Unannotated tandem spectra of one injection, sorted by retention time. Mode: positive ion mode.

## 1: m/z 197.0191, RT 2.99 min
  84.0816; 7
  114.9674; 4
  124.9405; 4
  134.0973; 11
  138.0093; 4
  151.0881; 7
  166.0751; 5
  179.0819; 9
  197.0188; 100

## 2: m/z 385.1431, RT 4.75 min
  124.0760; 13
  180.1021; 100
  303.1704; 30

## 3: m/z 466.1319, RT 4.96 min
  236.0597; 21
  254.0700; 33
  272.0813; 4
  343.1330; 34
  361.1437; 100
  379.1548; 37

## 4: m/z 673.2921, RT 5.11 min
  285.1614; 6
  343.1657; 40
  344.1735; 100
  469.2578; 7
  548.2068; 11
  673.2899; 46

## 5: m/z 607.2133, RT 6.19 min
  124.0762; 10
  180.1022; 100
  303.1706; 48
  317.1497; 6
  395.1105; 5
  410.1340; 24
  482.2303; 7
  607.2158; 89

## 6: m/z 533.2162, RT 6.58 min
  142.9389; 100
  413.2671; 13
  533.2175; 21

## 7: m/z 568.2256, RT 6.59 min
  393.2104; 24
  411.2213; 62
  429.2318; 44
  447.2426; 38
  465.2527; 5
  491.1787; 8
  509.1891; 16
  527.1993; 100
  545.2097; 24

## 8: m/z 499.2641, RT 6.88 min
  90.9773; 38
  431.2774; 43
  435.2484; 5
  453.2593; 100

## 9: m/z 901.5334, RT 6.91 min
  411.2207; 18
  429.2314; 34
  447.2425; 84
  465.2531; 100
  855.5302; 46
  873.5479; 7

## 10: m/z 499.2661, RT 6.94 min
  90.9773; 38
  431.2772; 44
  453.2592; 100

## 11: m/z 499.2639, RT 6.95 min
  90.9773; 41
  431.2773; 42
  453.2593; 100

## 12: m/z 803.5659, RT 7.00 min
  159.1171; 5
  213.1282; 5
  213.1638; 5
  281.2263; 6
  323.2375; 12
  341.2479; 100
  355.2635; 11
  359.2583; 29
  373.2737; 7

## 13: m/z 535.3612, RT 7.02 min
  91.9246; 3
  363.2369; 3
  412.2271; 2
  430.2367; 7
  448.2451; 21
  465.2534; 6
  466.2563; 45
  517.3507; 61
  535.3621; 100

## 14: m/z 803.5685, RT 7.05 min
  91.9225; 4
  159.1174; 4
  213.1649; 6
  231.1381; 5
  281.2263; 8
  323.2380; 10
  341.2478; 100
  355.2620; 15
  359.2580; 26
  373.2710; 6

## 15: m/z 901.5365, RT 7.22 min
  95.0598; 4
  411.2199; 9
  429.2316; 25
  447.2422; 64
  465.2532; 100
  483.2618; 9
  493.2464; 5
  511.2578; 8
  855.5309; 93

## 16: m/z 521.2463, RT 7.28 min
  453.2593; 100
  521.2434; 17

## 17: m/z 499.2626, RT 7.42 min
  90.9773; 24
  431.2779; 17
  453.2594; 100

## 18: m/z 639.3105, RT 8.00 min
  210.0508; 6
  211.0581; 6
  212.0660; 26
  224.0661; 100
  313.1526; 18
  315.1691; 12
  335.1345; 89
  337.1501; 25
  347.1346; 31
  619.3062; 7
  639.3152; 38

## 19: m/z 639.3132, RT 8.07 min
  202.0843; 5
  210.0505; 5
  211.0593; 8
  212.0659; 27
  224.0661; 100
  313.1530; 22
  315.1678; 9
  335.1344; 90
  337.1501; 31
  347.1346; 35
  349.1499; 6
  366.8835; 4
  619.3058; 10
  639.3133; 36

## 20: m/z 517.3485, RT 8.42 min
  104.0940; 1
  309.3374; 2
  309.3672; 2
  315.1947; 2
  409.1089; 1
  430.2366; 5
  448.2451; 12
  465.2519; 2
  466.2588; 9
  499.3391; 16
  517.3507; 100

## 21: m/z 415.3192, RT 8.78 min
  81.0707; 24
  93.0706; 13
  95.0862; 35
  105.0700; 9
  107.0861; 20
  109.1016; 17
  115.0390; 8
  119.0860; 81
  121.1015; 18
  133.1013; 16
  135.1170; 23
  147.1170; 21
  149.1328; 18
  159.1163; 10
  161.1326; 31
  163.1487; 12
  175.1489; 21
  189.1639; 18
  201.1640; 19
  203.1795; 17
  215.1797; 24
  229.1941; 9
  243.2116; 13
  257.2265; 16
  305.2088; 9
  333.2426; 14
  397.3057; 10
  415.3173; 100

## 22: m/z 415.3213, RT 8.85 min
  81.0706; 18
  83.0863; 9
  93.0706; 11
  95.0863; 32
  107.0862; 17
  109.1020; 26
  115.0399; 11
  119.0860; 97
  121.1017; 15
  133.1015; 15
  135.1171; 22
  147.1172; 21
  149.1326; 14
  159.1171; 13
  161.1327; 25
  163.1482; 11
  173.1332; 9
  175.1486; 20
  189.1641; 16
  201.1642; 16
  203.1803; 18
  215.1799; 33
  257.2265; 14
  279.1964; 11
  305.2115; 15
  333.2434; 10
  397.3097; 18
  415.3183; 100

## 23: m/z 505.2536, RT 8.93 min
  437.2645; 100
  505.2525; 11

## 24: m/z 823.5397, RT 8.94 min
  395.2245; 7
  413.2365; 44
  431.2487; 75
  449.2581; 100
  467.2689; 18
  627.3967; 5
  823.5413; 54

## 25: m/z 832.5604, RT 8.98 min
  268.2641; 7
  299.2583; 100
  379.2254; 6
  422.2672; 24
  440.2774; 37

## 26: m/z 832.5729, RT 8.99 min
  268.2639; 5
  299.2584; 100
  379.2255; 5
  422.2672; 24
  440.2776; 35

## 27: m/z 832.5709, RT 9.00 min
  155.0107; 5
  268.2641; 5
  299.2584; 100
  379.2257; 6
  422.2673; 25
  440.2775; 34

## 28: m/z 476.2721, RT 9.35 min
  89.0604; 7
  120.9665; 11
  195.0034; 10
  313.2741; 31
  415.2227; 24
  433.2332; 100
  476.2730; 20

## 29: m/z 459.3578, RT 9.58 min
  81.0709; 2
  95.0863; 2
  109.1019; 2
  149.0966; 13
  161.0217; 3
  165.0913; 4
  179.0709; 4
  189.1282; 2
  321.2769; 46
  321.3153; 3
  423.3267; 3
  441.3443; 2
  459.3575; 100

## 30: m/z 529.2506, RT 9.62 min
  198.9746; 75
  437.2048; 100
  529.2429; 34

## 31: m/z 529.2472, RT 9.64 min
  124.9378; 4
  151.0761; 5
  198.9746; 81
  437.2047; 100
  529.2499; 24

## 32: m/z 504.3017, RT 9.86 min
  120.9667; 10
  195.0035; 8
  324.2597; 9
  341.3060; 28
  381.3018; 5
  443.2541; 21
  461.2645; 100
  486.3691; 21

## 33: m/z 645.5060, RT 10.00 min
  199.0224; 6
  345.2381; 100
  469.3054; 6
  469.3667; 77

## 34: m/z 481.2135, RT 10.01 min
  95.0861; 6
  165.0910; 14
  166.0947; 8
  327.2906; 8
  345.2382; 100

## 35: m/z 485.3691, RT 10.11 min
  187.0368; 15
  203.0323; 1
  313.2757; 1
  321.2768; 22
  485.3679; 100

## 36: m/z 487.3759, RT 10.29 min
  121.8419; 1
  127.1403; 1
  131.0563; 1
  187.0371; 3
  189.0530; 3
  309.2917; 1
  321.2770; 11
  405.1047; 1
  410.2798; 1
  469.3745; 12
  487.3778; 100

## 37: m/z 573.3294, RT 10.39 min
  77.8789; 2
  95.0862; 2
  113.9995; 2
  120.9666; 12
  149.1315; 2
  164.0087; 21
  195.0508; 2
  200.9531; 2
  242.0460; 3
  267.0965; 3
  281.0574; 2
  299.0688; 2
  301.0834; 7
  309.2925; 2
  441.8612; 2
  505.2936; 2
  529.3047; 3
  555.3284; 2
  555.4391; 2
  568.1488; 2
  573.3324; 100

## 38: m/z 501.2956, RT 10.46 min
  203.0681; 6
  321.2766; 20
  483.3451; 31
  486.3319; 4
  501.2963; 100

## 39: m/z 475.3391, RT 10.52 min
  81.0708; 5
  95.0857; 5
  151.0758; 5
  165.0913; 8
  179.0705; 100
  429.3369; 16
  457.3319; 10

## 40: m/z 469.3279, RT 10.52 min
  188.0713; 4
  425.3396; 69
  443.3503; 87
  469.3262; 100

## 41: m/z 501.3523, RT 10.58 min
  91.9234; 3
  121.1020; 2
  175.0739; 4
  189.1483; 2
  201.0522; 2
  202.0605; 2
  219.0633; 18
  321.2777; 8
  326.0453; 2
  373.9918; 2
  375.2267; 4
  457.3683; 2
  468.3592; 6
  483.3445; 18
  501.3564; 100

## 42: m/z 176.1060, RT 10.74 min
  82.0533; 8
  93.0453; 5
  94.0532; 14
  108.0687; 5
  134.0715; 45
  135.0793; 100
  176.1060; 41

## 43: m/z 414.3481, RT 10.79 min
  149.0964; 14
  150.0680; 22
  150.0997; 8
  151.0756; 87
  152.0806; 10
  164.0837; 4
  165.0910; 6
  191.1068; 32
  192.1113; 4
  205.1220; 4
  206.1268; 4
  414.3491; 100

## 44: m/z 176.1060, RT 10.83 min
  82.0532; 8
  93.0453; 5
  94.0532; 15
  108.0687; 4
  134.0715; 45
  135.0793; 100
  176.1060; 42

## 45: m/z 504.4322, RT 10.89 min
  164.0835; 14
  165.0913; 29
  205.1224; 5
  428.3656; 100

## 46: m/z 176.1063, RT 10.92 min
  82.0532; 8
  93.0453; 5
  94.0532; 14
  108.0687; 5
  134.0715; 44
  135.0793; 100
  176.1060; 41

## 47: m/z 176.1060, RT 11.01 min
  82.0532; 8
  93.0453; 5
  94.0532; 14
  95.0610; 4
  108.0687; 5
  134.0715; 46
  135.0793; 100
  153.0898; 4
  176.1060; 42

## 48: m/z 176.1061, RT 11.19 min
  82.0533; 7
  93.0454; 4
  94.0532; 14
  108.0687; 4
  134.0716; 44
  135.0793; 100
  176.1060; 40

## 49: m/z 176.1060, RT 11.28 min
  82.0532; 7
  93.0453; 5
  94.0532; 15
  108.0687; 5
  134.0715; 44
  135.0793; 100
  176.1060; 42

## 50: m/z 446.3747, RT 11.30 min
  165.0913; 8
  179.0706; 11
  180.0784; 100
  181.0862; 26
  203.1068; 22
  428.3648; 12
  446.3750; 11

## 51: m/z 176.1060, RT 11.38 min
  82.0532; 6
  93.0453; 5
  94.0532; 14
  108.0687; 4
  134.0716; 45
  135.0793; 100
  176.1060; 41

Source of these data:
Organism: Mus musculus
Instrument: Q Exactive
Preparation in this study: Fecal samples extracted with methanol-water (4:1) with sulfadimethoxine internal standard; reverse-phase C18 LC-MS on Q Exactive, positive electrospray.
Study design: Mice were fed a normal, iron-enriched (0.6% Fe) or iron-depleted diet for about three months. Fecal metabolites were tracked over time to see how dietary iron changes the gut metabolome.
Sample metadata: treatment: iron-enriched diet (0.6% Fe); method: C18 reverse phase, positive ESI, Q Exactive; health: healthy; extract: methanol-water (4:1); material: feces; time: day 96
Study: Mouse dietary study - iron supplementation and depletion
